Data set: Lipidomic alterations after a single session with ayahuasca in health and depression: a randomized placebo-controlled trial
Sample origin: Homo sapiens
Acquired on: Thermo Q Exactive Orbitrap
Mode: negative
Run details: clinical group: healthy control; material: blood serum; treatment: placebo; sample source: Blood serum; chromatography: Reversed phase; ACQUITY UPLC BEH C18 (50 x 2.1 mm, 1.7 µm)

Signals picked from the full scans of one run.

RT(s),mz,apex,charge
826,516.923,1.4e5,-
826,257.239,9.2e4,-
826,157.994,6.6e4,-
826,358.934,3.2e5,-
826,434.920,2.4e5,-
826,282.948,1.7e5,-
826,178.951,1.4e5,-
826,440.937,1.3e5,-
826,260.954,1.1e5,-
827,225.796,9.7e4,-
827,260.873,9.2e4,-
827,598.927,8.0e4,-
827,347.171,6.0e4,-
829,148.970,2.1e5,-
829,201.997,8.6e4,-
829,169.877,6.3e4,-
831,303.145,7.5e4,-
831,203.030,7.0e4,-
831,167.878,6.4e4,-
832,118.041,9.1e4,-
832,160.911,8.7e4,-
832,363.042,6.6e4,-
832,136.017,6.4e4,-
833,412.895,7.1e4,-
833,214.153,6.6e4,-
834,216.920,8.7e4,-
835,490.873,7.4e4,-
835,396.931,6.2e4,-
836,199.061,6.8e4,-
